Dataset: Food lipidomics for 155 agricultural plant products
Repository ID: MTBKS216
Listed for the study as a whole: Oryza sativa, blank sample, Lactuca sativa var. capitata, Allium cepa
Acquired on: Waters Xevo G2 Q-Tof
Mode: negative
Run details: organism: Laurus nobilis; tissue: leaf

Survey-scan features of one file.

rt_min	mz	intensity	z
11.93	697.478	3.7e2	-
11.93	240.867	2.8e2	-
11.94	144.883	4.8e2	-
11.94	119.948	3.4e2	-
11.94	693.453	3.3e2	1
11.94	324.718	7.3e2	-
11.94	195.809	5.8e2	-
11.94	672.474	3.2e2	-
11.96	318.721	4.3e2	-
11.96	195.813	5.3e2	-
11.97	121.044	2.8e2	-
11.97	136.053	2.7e2	-
11.98	320.715	7.2e2	-
11.98	142.882	5.3e2	-
11.98	139.008	2.6e2	-
11.98	180.861	2.2e2	-
11.99	179.860	2.0e2	-
12.00	146.966	6.4e2	-
12.00	937.531	4.6e2	1
12.00	187.939	2.9e2	-
12.01	219.850	6.3e2	-
12.01	144.881	6.9e2	-
12.01	673.477	3.4e2	-
12.02	670.445	3.3e2	-
12.02	199.808	3.3e2	-
12.02	182.838	3.3e2	-
12.02	127.051	2.0e2	-
12.03	300.199	3.1e2	-
12.03	106.043	2.1e2	-
12.03	146.876	2.1e2	-
12.04	693.436	3.2e2	-
12.04	672.477	3.1e2	-
12.04	937.544	2.4e2	-
12.04	137.033	2.1e2	-
12.05	146.967	5.8e2	-
12.05	299.198	7.6e2	-
12.05	124.049	3.5e2	-
12.05	695.468	2.8e2	-
12.05	111.007	2.0e2	-
12.06	320.716	5.1e2	-
12.06	136.052	2.8e2	-
12.06	121.044	2.2e2	-
12.06	257.823	2.0e2	-
12.07	197.810	5.0e2	-
12.07	123.054	3.4e2	-
12.07	673.481	4.1e2	-
12.08	671.466	7.6e2	-
12.08	221.839	2.7e2	-
12.08	107.025	2.0e2	-
12.09	322.718	5.5e2	-
12.09	485.293	3.0e2	-
12.09	179.857	2.0e2	-
12.10	191.017	2.5e2	-
12.10	162.840	2.2e2	-
12.10	322.711	3.9e2	-
12.10	106.041	3.1e2	-
12.10	320.720	3.9e2	-
12.11	219.843	7.2e2	-
12.12	146.966	5.0e2	-
12.12	195.813	4.8e2	-
12.12	221.842	3.1e2	-
12.12	142.882	5.7e2	-
12.12	197.809	5.0e2	-
12.12	101.936	2.7e2	-
12.12	158.893	2.5e2	-
12.12	300.203	2.2e2	-
12.13	146.877	2.3e2	-
12.13	124.050	3.8e2	-
12.13	127.050	2.4e2	-
12.14	320.717	6.3e2	-
12.14	672.465	2.2e2	-
12.14	187.944	3.3e2	-
12.15	146.972	3.0e2	-
12.15	191.023	4.7e2	-
12.15	136.052	2.2e2	-
12.16	670.439	2.1e2	-
12.16	324.713	3.5e2	-
12.17	671.469	4.9e2	-
12.17	137.029	3.3e2	-
12.17	696.467	2.7e2	-
12.17	125.037	2.2e2	-
12.17	693.448	2.8e2	-
12.18	133.015	2.4e2	-
12.18	157.929	1.9e2	-
12.18	174.865	5.3e2	-
12.19	674.477	2.4e2	-
12.20	669.451	7.2e2	-
12.20	146.967	3.5e2	-
12.20	182.838	2.3e2	-
12.20	119.947	3.3e2	-
12.20	138.021	3.3e2	-
12.20	670.466	2.3e2	-
12.21	322.715	7.2e2	-
12.21	671.469	8.4e2	-
12.22	670.450	4.1e2	-
12.22	255.823	2.3e2	-
12.22	937.548	2.4e2	-
12.22	201.957	2.2e2	-
12.22	691.436	2.0e2	-
12.23	199.804	3.5e2	-
12.23	124.054	3.4e2	-
12.23	187.944	2.5e2	-
12.24	288.756	2.7e2	-
12.24	320.717	5.2e2	-
12.25	142.887	4.5e2	-
12.25	697.488	1.9e2	-
12.25	221.840	3.0e2	-
12.25	123.056	2.2e2	-
12.25	695.468	7.8e2	-
12.25	673.472	2.5e2	-
12.25	226.897	2.4e2	-
12.26	320.711	3.8e2	-
12.27	134.893	2.8e2	-
12.27	145.051	2.0e2	-
12.28	195.810	3.5e2	-
12.28	693.449	2.8e2	-
12.28	293.180	2.1e2	-
12.28	142.884	3.2e2	-
12.28	148.053	2.2e2	-
12.28	671.460	6.0e2	-
12.28	146.966	4.2e2	-
12.29	324.710	2.4e2	-
12.30	669.453	4.8e2	-
12.30	673.482	2.3e2	-
12.30	199.808	3.2e2	-
12.30	133.013	2.9e2	-
12.30	159.979	2.2e2	-
12.30	142.881	3.0e2	-
12.31	146.968	3.1e2	-
12.31	119.941	3.1e2	-
12.32	485.275	2.9e2	-
12.32	231.930	3.5e2	-
12.32	106.041	2.5e2	-
12.33	669.455	7.4e2	-
12.33	101.934	2.2e2	-
12.33	221.846	3.0e2	-
12.33	669.443	5.1e2	-
12.34	197.808	4.9e2	-
12.35	322.717	6.6e2	-
12.35	195.816	5.9e2	-
12.35	257.820	2.7e2	-
12.35	134.039	2.6e2	-
12.36	142.884	5.3e2	-
12.36	187.943	4.4e2	-
12.36	219.841	4.2e2	-
12.36	320.711	7.0e2	-
12.36	136.049	2.5e2	-
12.36	146.879	2.4e2	-
12.36	286.760	2.2e2	-
12.37	133.014	2.3e2	-
12.37	671.467	5.3e2	-
12.37	673.473	2.5e2	-
12.38	231.931	2.1e2	-
12.39	144.881	7.5e2	-
12.39	322.709	7.9e2	-
12.39	168.989	2.8e2	-
12.39	142.878	1.9e2	-
12.40	146.962	3.6e2	-
12.41	286.758	2.6e2	-
12.41	197.810	5.8e2	-
12.42	144.879	8.2e2	-
12.42	344.190	2.5e2	-
12.42	134.039	4.2e2	-
12.43	320.720	4.0e2	-
12.43	322.716	5.5e2	-
12.43	182.836	1.9e2	-
12.43	106.043	1.9e2	-
12.44	937.538	2.1e2	-
12.44	195.813	4.8e2	-
12.44	146.969	3.8e2	-
12.44	324.713	3.4e2	-
12.44	255.823	3.2e2	-
12.45	127.054	3.7e2	-
12.45	158.895	2.0e2	-
12.45	159.976	2.0e2	-
12.45	299.202	7.9e2	-
12.45	199.804	3.9e2	-
12.45	673.491	3.5e2	-
12.45	146.881	2.0e2	-
12.45	670.450	3.6e2	-
12.45	101.932	2.0e2	-
12.46	134.036	2.0e2	-
12.46	133.015	3.1e2	-
12.46	693.454	2.7e2	-
12.47	322.722	4.0e2	-
12.47	107.027	2.8e2	-
12.47	319.228	2.8e2	-
12.47	157.934	2.6e2	-
12.47	182.839	2.3e2	-
12.47	492.114	2.2e2	-
12.48	221.844	4.6e2	-
12.48	255.823	2.8e2	-
12.48	124.054	2.4e2	-
12.49	695.464	3.4e2	-
12.49	195.808	2.9e2	-
12.50	146.961	3.6e2	-
12.50	130.041	2.7e2	-
12.50	670.450	2.1e2	-
12.50	159.979	3.4e2	-
12.51	142.883	4.2e2	-
